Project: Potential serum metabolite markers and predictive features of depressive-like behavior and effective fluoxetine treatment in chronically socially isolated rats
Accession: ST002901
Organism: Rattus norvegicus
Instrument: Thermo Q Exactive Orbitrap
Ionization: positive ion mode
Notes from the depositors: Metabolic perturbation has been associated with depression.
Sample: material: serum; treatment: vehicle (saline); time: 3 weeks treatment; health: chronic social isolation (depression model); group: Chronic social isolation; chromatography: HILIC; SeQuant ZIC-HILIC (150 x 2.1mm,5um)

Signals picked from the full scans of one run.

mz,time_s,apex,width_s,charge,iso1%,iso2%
107.0603,486,5.2e4,85,-,-,-
197.1281,489,1.8e6,20,-,-,-
182.9848,489,1.2e6,79,-,-,-
174.1259,489,4.4e5,10,-,-,-
155.1176,489,2.3e5,10,-,-,-
197.0006,489,2.2e5,105,-,-,-
139.9876,489,1.8e5,69,-,-,-
83.0412,489,7.1e4,66,-,-,-
79.0415,489,7.1e4,132,-,-,-
162.0757,489,6.9e4,59,-,-,-
766.5730,493,1.5e6,10,-,-,-
69.0447,493,1.4e6,14,-,-,-
792.5884,493,1.2e6,17,-,-,-
83.0806,493,1.2e5,115,-,-,-
824.6133,496,1.3e6,10,-,-,-
822.5974,496,7.9e5,10,-,-,-
796.6184,499,1.6e6,13,-,-,-
850.5929,499,8.8e5,17,1,54,-
798.5950,499,7.5e5,13,-,-,-
770.5668,499,5.6e5,13,-,-,-
852.6075,499,4.7e5,17,-,-,-
263.1386,499,2.5e5,14,-,-,-
103.0536,499,8.4e4,20,-,-,-
800.6140,503,1.3e6,10,-,-,-
184.0728,503,4.6e5,17,-,-,-
207.1123,506,1.5e6,13,-,-,-
744.5878,506,1.4e6,13,1,46,-
748.5810,506,1.3e6,10,-,-,-
168.0942,506,1.3e6,27,-,-,-
84.2826,506,1.1e6,16,-,-,-
718.5719,506,1.0e6,10,-,-,-
246.1230,506,9.8e5,10,-,-,-
104.1125,506,7.9e5,13,-,-,-
118.0635,506,5.9e5,10,-,-,-
184.0645,506,2.4e5,13,-,-,-
162.0580,506,1.8e5,10,-,-,-
526.3128,506,1.6e5,30,-,-,-
720.5509,509,1.6e6,13,-,-,-
838.5568,509,9.9e5,16,1,53,-
522.2809,509,3.7e5,23,-,-,-
866.5866,509,3.6e5,13,-,-,-
132.0443,509,3.2e5,23,-,-,-
524.2972,509,2.5e5,33,-,-,-
548.2878,509,1.0e5,23,-,-,-
842.5874,513,1.5e6,19,1,48,21
840.5714,513,1.2e6,16,1,51,-
796.5452,513,4.6e5,20,1,50,-
143.1177,513,4.6e5,26,-,-,-
92.1099,513,4.0e5,13,-,-,-
818.5865,513,3.7e5,20,-,-,-
868.6010,513,2.1e5,23,-,-,-
856.5669,516,1.7e6,13,1,48,-
146.0597,516,1.3e6,10,-,-,-
828.5366,516,1.2e6,10,1,47,-
85.0283,516,1.1e6,16,-,-,-
854.5513,516,1.1e6,16,1,54,-
144.1017,516,8.5e5,16,-,-,-
790.5569,516,7.8e5,10,1,43,-
812.5413,516,5.6e5,16,-,-,-
882.5810,516,5.0e5,13,-,-,-
872.5620,516,4.9e5,13,1,35,-
94.0649,516,4.8e5,10,-,-,-
148.1329,516,3.5e5,13,-,-,-
871.5510,516,3.2e5,13,-,-,-
884.5948,516,2.9e5,13,-,-,-
836.5388,516,2.3e5,13,-,-,-
126.0549,516,2.1e5,20,-,-,-
810.5244,516,2.0e5,16,-,-,-
173.1281,519,1.5e6,13,-,-,-
874.5773,519,9.2e5,16,1,54,-
87.0933,519,4.3e5,20,-,-,-
870.5442,519,3.2e5,16,-,-,-
127.0122,519,2.2e5,23,-,-,-
224.0832,522,1.6e6,63,-,-,-
207.0565,522,5.9e5,43,-,-,-
125.0150,522,5.6e5,23,-,-,-
846.5453,522,5.0e5,23,1,53,-
166.0415,522,4.7e5,43,-,-,-
70.0651,522,3.4e5,16,-,-,-
130.1589,522,1.9e5,33,-,-,-
209.0539,522,1.8e5,49,-,-,-
122.0268,522,1.7e5,26,-,-,-
102.1275,522,1.3e5,30,-,-,-
226.0800,526,5.3e5,46,-,-,-
74.0963,526,4.4e5,30,-,-,-
69.0447,526,4.3e5,13,-,-,-
67.0417,526,3.5e5,194,-,-,-
229.1542,526,2.3e5,17,-,-,-
686.4362,526,2.1e5,13,-,-,-
160.1329,529,6.7e5,13,-,-,-
273.0523,529,3.1e5,20,-,-,-
114.0912,529,2.6e5,17,-,-,-
79.0415,529,1.5e5,13,-,-,-
783.6355,532,1.6e6,13,-,-,-
801.6818,532,1.4e6,17,1,57,-
82.0650,532,1.1e6,10,-,-,-
759.6342,532,1.1e6,10,-,-,-
80.0494,532,9.1e5,10,-,-,-
829.6748,532,5.2e5,13,-,-,-
650.4367,532,3.3e5,13,-,-,-
225.0866,532,2.8e5,33,-,-,-
179.0618,532,2.5e5,46,-,-,-
119.0894,532,8.8e4,20,-,-,-
84.0573,536,1.2e6,141,-,-,-
83.0681,536,2.3e5,36,-,-,-
130.0854,539,6.9e5,30,-,-,-
380.2552,542,7.3e5,13,-,-,-
255.1333,542,6.8e5,10,-,-,-
83.0656,542,2.6e5,13,-,-,-
85.0670,542,1.6e5,142,-,-,-
536.3705,545,1.6e6,13,-,-,-
124.9993,545,2.8e5,17,-,-,-
520.3804,549,1.2e6,17,-,-,-
542.3238,549,1.1e6,23,1,30,-
131.0906,549,8.8e5,13,-,-,-
130.5869,549,5.1e5,13,-,-,-
104.1033,549,3.3e5,17,-,-,-
518.3231,552,1.9e6,20,1,28,-
496.2909,552,1.5e6,17,-,-,-
478.3310,552,8.3e5,17,-,-,-
496.3994,552,7.5e5,17,-,-,-
130.0831,552,5.8e5,13,-,-,-
124.3340,552,5.4e5,17,-,-,-
71.0724,552,1.4e5,17,-,-,-
82.0417,552,8.9e4,52,-,-,-
104.1020,552,8.0e4,26,-,-,-
124.0832,555,1.8e6,17,-,-,-
102.0549,555,8.1e5,17,-,-,-
103.0865,555,3.6e5,10,-,-,-
166.0611,555,8.0e4,20,-,-,-
538.4224,559,7.9e5,13,-,-,-
586.3493,559,3.7e5,17,-,-,-
492.3070,559,3.6e5,13,-,-,-
83.0688,559,1.9e5,30,-,-,-
168.0385,559,1.5e5,59,-,-,-
83.0398,559,1.1e5,59,-,-,-
141.1020,559,8.5e4,16,-,-,-
380.2551,562,1.2e6,32,1,18,-
86.0962,562,9.2e5,58,1,8,-
264.0780,562,7.3e5,10,-,-,-
90.0912,562,6.7e5,16,-,-,-
584.3339,562,5.9e5,16,-,-,-
382.2709,562,4.4e5,20,1,16,-
64.0159,562,4.4e5,56,-,-,-
540.3652,562,3.9e5,13,1,40,-
494.3601,562,3.7e5,13,-,-,-
202.1184,562,2.7e5,10,-,-,-
264.2680,562,2.0e5,26,-,-,-
801.6811,562,1.8e5,10,-,-,-
704.5760,562,1.8e5,26,-,-,-
182.1174,562,1.5e5,13,-,-,-
218.1382,562,1.3e5,36,-,-,-
127.0725,562,1.2e5,16,-,-,-
512.3338,565,1.4e6,19,1,25,-
131.0814,565,9.3e5,20,-,-,-
480.3439,565,8.6e5,10,-,-,-
141.1132,565,8.5e5,13,-,-,-
468.3431,565,8.4e5,13,-,-,-
538.3496,565,5.0e5,13,-,-,-
195.1236,565,4.2e5,13,-,-,-
189.1231,565,3.7e5,13,-,-,-
74.0963,565,3.6e5,39,-,-,-
516.1166,565,2.8e5,16,-,-,-
250.1278,565,9.0e4,19,-,-,-
139.0500,565,5.5e4,23,-,-,-
72.0807,569,1.8e6,16,-,-,-
266.0743,569,1.1e6,13,-,-,-
83.0575,569,7.4e5,23,-,-,-
129.1021,569,5.8e5,13,-,-,-
115.0540,569,5.1e5,10,-,-,-
132.0805,569,4.5e5,13,-,-,-
144.0653,569,3.7e5,19,-,-,-
534.3179,569,2.8e5,13,-,-,-
510.3180,569,2.0e5,19,-,-,-
130.0649,569,1.5e5,13,-,-,-
69.0447,569,1.4e5,13,-,-,-
162.0757,569,1.3e5,36,-,-,-
76.0755,569,1.2e5,20,-,-,-
378.1595,572,1.7e6,13,-,-,-
180.0862,572,1.5e6,13,-,-,-
168.0652,572,6.2e5,16,-,-,-
74.0599,572,6.2e5,13,-,-,-
359.1030,572,4.1e5,13,-,-,-
85.0283,572,4.1e5,13,-,-,-
145.0492,572,3.8e5,13,-,-,-
357.1059,572,3.8e5,10,-,-,-
221.0914,572,3.5e5,13,-,-,-
83.0637,572,3.3e5,36,-,-,-
127.0386,572,2.8e5,16,-,-,-
163.0597,572,1.4e5,16,-,-,-
97.0282,572,1.2e5,23,-,-,-
83.0698,572,1.1e5,26,-,-,-
117.1020,572,1.0e5,10,-,-,-
128.1067,572,8.3e4,39,-,-,-
129.1040,572,7.9e4,29,-,-,-
120.1017,575,1.2e6,16,-,-,-
328.1382,575,3.4e5,23,-,-,-
88.0504,575,3.4e5,13,-,-,-
600.3282,575,2.7e5,13,-,-,-
180.1015,575,2.5e5,13,-,-,-
142.0860,575,2.0e5,23,-,-,-
310.1275,575,1.6e5,19,-,-,-
148.0600,575,1.6e5,13,-,-,-
602.3438,575,1.5e5,16,-,-,-
272.1342,575,9.1e4,19,-,-,-
141.1131,578,1.7e6,13,-,-,-
576.3280,578,1.3e6,13,1,25,-
123.0963,578,1.1e6,10,-,-,-
74.0235,578,1.0e6,10,-,-,-
80.0493,578,9.2e5,13,-,-,-
592.3230,578,9.0e5,16,1,32,-
277.0886,578,8.1e5,13,-,-,-
159.1124,578,6.5e5,19,-,-,-
815.6981,578,6.2e5,32,1,56,13
758.5673,578,6.0e5,16,1,48,-
552.3281,578,4.2e5,13,-,-,-
786.5980,578,3.9e5,16,1,57,-
810.5984,578,3.6e5,23,1,57,23
782.5669,578,3.3e5,16,1,59,-
760.5804,578,2.8e5,13,1,53,-
111.0552,578,2.7e5,32,-,-,-
203.0521,578,2.7e5,26,-,-,-
159.0913,578,2.6e5,13,-,-,-
217.1539,578,2.6e5,13,-,-,-
558.3169,578,2.4e5,26,-,-,-
133.0606,578,2.0e5,32,-,-,-
279.1330,578,1.7e5,23,-,-,-
272.0757,578,1.6e5,13,-,-,-
160.0967,578,1.6e5,16,-,-,-
616.3222,578,1.6e5,16,-,-,-
574.3135,578,1.5e5,13,-,-,-
244.1174,578,1.4e5,13,-,-,-
808.5816,578,1.4e5,19,-,-,-
125.1063,578,1.3e5,23,-,-,-
258.1329,578,1.3e5,19,-,-,-
301.1708,578,1.0e5,16,-,-,-
546.2813,578,8.9e4,32,-,-,-
118.0917,581,1.4e6,10,-,-,-
118.0790,581,8.9e5,13,-,-,-
249.0081,581,8.8e5,13,-,-,-
133.1049,581,8.6e5,16,-,-,-
118.0941,581,8.3e5,13,-,-,-
118.0766,581,4.2e5,13,-,-,-
213.9823,581,3.8e5,16,-,-,-
134.0810,581,2.3e5,13,-,-,-
814.6856,581,2.1e5,32,-,-,-
230.1381,581,2.0e5,16,-,-,-
784.5809,581,1.8e5,19,-,-,-
590.3072,581,1.8e5,16,-,-,-
212.0946,581,1.8e5,10,-,-,-
233.1489,581,1.4e5,13,-,-,-
280.1380,581,1.2e5,13,-,-,-
811.6648,581,1.2e5,32,-,-,-
79.0415,581,1.2e5,49,-,-,-
200.1276,581,8.0e4,23,-,-,-
150.1122,585,1.8e6,13,-,-,-
110.0199,585,1.1e6,13,-,-,-
167.0811,585,5.5e5,10,-,-,-
172.9560,585,2.8e5,26,-,-,-
162.1121,585,2.2e5,29,-,-,-
527.0471,585,2.2e5,16,-,-,-
126.0661,585,2.2e5,19,-,-,-
184.9327,585,2.0e5,19,-,-,-
223.9878,585,1.4e5,23,-,-,-
70.0650,585,1.3e5,32,-,-,-
225.9591,585,1.1e5,23,-,-,-
190.1069,585,1.1e5,23,-,-,-
98.0599,585,6.3e4,36,-,-,-
232.1174,585,5.1e4,29,-,-,-
719.0560,588,1.3e6,10,-,-,-
338.0491,588,1.3e6,10,-,-,-
179.0400,588,1.1e6,10,-,-,-
177.0431,588,1.1e6,10,-,-,-
340.0462,588,1.0e6,10,-,-,-
336.0520,588,6.8e5,10,-,-,-
83.0576,588,6.4e5,48,-,-,-
707.0738,588,5.9e5,10,-,-,-
98.0956,588,4.5e5,16,-,-,-
342.0432,588,3.6e5,10,-,-,-
67.0417,588,3.3e5,98,-,-,-
287.0431,588,3.2e5,10,-,-,-
181.0373,588,3.1e5,10,-,-,-
444.0548,588,2.4e5,10,-,-,-
88.0634,588,2.3e5,13,-,-,-
114.0911,588,2.3e5,23,-,-,-
219.1333,588,1.8e5,19,-,-,-
247.1282,591,1.7e6,16,1,12,-
71.0724,591,4.3e4,13,-,-,-
122.0267,595,4.1e5,55,-,-,-
88.0391,595,3.3e5,23,-,-,-
297.1436,595,1.8e5,13,-,-,-
275.1957,598,1.4e6,10,-,-,-
119.0828,598,1.1e6,13,-,-,-
138.9950,598,2.4e5,45,-,-,-
84.0806,601,1.5e6,19,-,-,-
118.0942,601,8.7e5,13,-,-,-
164.0701,601,7.5e5,13,-,-,-
295.1281,601,6.0e5,13,-,-,-
530.2152,601,5.1e5,13,-,-,-
118.1181,601,3.3e5,13,-,-,-
191.1046,604,1.6e6,10,-,-,-
137.0594,604,1.5e6,10,-,-,-
156.0739,604,1.4e6,10,-,-,-
144.0805,604,5.1e5,16,-,-,-
82.0480,604,4.6e5,295,-,-,-
101.0697,604,2.4e5,23,-,-,-
255.1331,607,1.3e6,10,-,-,-
182.9847,607,1.2e6,22,-,-,-
180.0862,607,7.2e5,16,-,-,-
118.0979,607,6.4e5,23,-,-,-
154.9899,607,4.4e5,19,-,-,-
197.0004,607,3.7e5,19,-,-,-
118.1006,610,7.7e5,19,-,-,-
160.0352,610,3.5e5,20,-,-,-
344.0963,610,2.5e5,13,-,-,-
168.0651,610,2.3e5,23,-,-,-
68.0495,614,4.2e5,10,-,-,-
263.0730,614,2.1e5,10,-,-,-
98.0599,614,1.8e5,10,-,-,-
61.0285,614,1.3e5,154,-,-,-
121.0807,617,1.2e6,13,-,-,-
116.0772,617,1.0e6,13,-,-,-
257.0210,617,2.7e5,13,-,-,-
120.0653,617,1.6e5,16,-,-,-
112.0757,617,1.6e5,16,-,-,-
245.1600,617,1.4e5,13,-,-,-
111.0553,617,1.2e5,20,-,-,-
782.5672,617,9.0e4,30,-,-,-
563.2203,620,1.5e6,10,-,-,-
456.1852,620,9.7e5,26,-,-,-
158.0808,620,8.2e5,16,-,-,-
124.0389,620,4.8e5,10,-,-,-
128.0702,620,3.5e5,52,-,-,-
76.0756,620,2.3e5,26,-,-,-
216.1225,620,2.3e5,30,-,-,-
521.3415,620,2.0e5,30,-,-,-
312.1100,620,1.4e5,20,-,-,-
759.5700,620,1.3e5,30,-,-,-
245.1489,623,8.1e5,16,-,-,-
212.0946,623,2.6e5,26,-,-,-
230.1493,623,1.7e5,13,-,-,-
195.1224,623,1.6e5,23,-,-,-
141.0656,623,1.5e5,20,-,-,-
133.0605,623,1.2e5,10,-,-,-
139.9876,623,9.5e4,20,-,-,-
224.0111,623,9.2e4,20,-,-,-
494.3229,623,7.9e4,30,-,-,-
114.0548,623,7.7e4,20,-,-,-
703.5722,623,7.3e4,16,-,-,-
813.6807,623,6.8e4,13,-,-,-
180.0214,623,6.4e4,20,-,-,-
150.1122,623,6.1e4,10,-,-,-
152.0702,623,5.3e4,16,-,-,-
526.3756,623,4.6e4,16,-,-,-
542.3208,623,4.5e4,13,-,-,-
140.0679,627,9.7e5,16,1,6,-
123.0550,627,7.5e5,20,-,-,-
88.0755,627,5.9e5,23,-,-,-
255.0969,627,5.2e5,10,-,-,-
88.0391,627,3.1e5,26,-,-,-
297.1436,627,1.3e5,16,-,-,-
83.0676,627,1.2e5,33,-,-,-
213.1229,627,1.1e5,16,-,-,-
518.3203,627,9.4e4,13,-,-,-
173.0781,627,9.1e4,13,-,-,-
546.3536,627,8.6e4,16,-,-,-
498.3446,627,7.0e4,23,-,-,-
168.1227,627,5.8e4,13,-,-,-
96.0442,627,5.1e4,17,-,-,-
138.0911,627,4.5e4,17,-,-,-
172.0965,627,4.5e4,13,-,-,-
214.1070,627,4.4e4,17,-,-,-
228.1955,627,4.0e4,13,-,-,-
205.1259,627,2.4e4,13,-,-,-
134.0809,630,1.9e6,10,-,-,-
64.0159,630,8.2e5,17,-,-,-
105.0421,630,6.1e5,30,-,-,-
280.1384,630,6.0e5,20,1,12,-
86.0598,630,4.5e5,16,-,-,-
194.1172,630,3.4e5,20,-,-,-
146.1172,630,3.3e5,20,-,-,-
171.1488,630,1.8e5,30,-,-,-
196.0965,630,1.4e5,13,-,-,-
175.1073,630,1.0e5,23,-,-,-
151.0963,630,8.0e4,17,-,-,-
129.1020,630,4.8e4,13,-,-,-
125.0706,630,4.7e4,13,-,-,-
115.0693,630,3.0e4,17,-,-,-
129.1045,630,2.3e4,13,-,-,-
74.0963,633,1.5e6,20,-,-,-
259.0919,633,1.2e6,13,-,-,-
162.1117,633,4.0e5,10,-,-,-
215.1387,633,1.3e5,17,-,-,-
157.1079,633,7.9e4,13,-,-,-
88.1118,633,6.9e4,20,-,-,-
181.0588,633,6.9e4,20,-,-,-
204.1339,633,6.5e4,20,-,-,-
192.1015,633,6.0e4,20,-,-,-
167.0126,633,5.1e4,13,-,-,-
234.1330,633,4.9e4,16,-,-,-
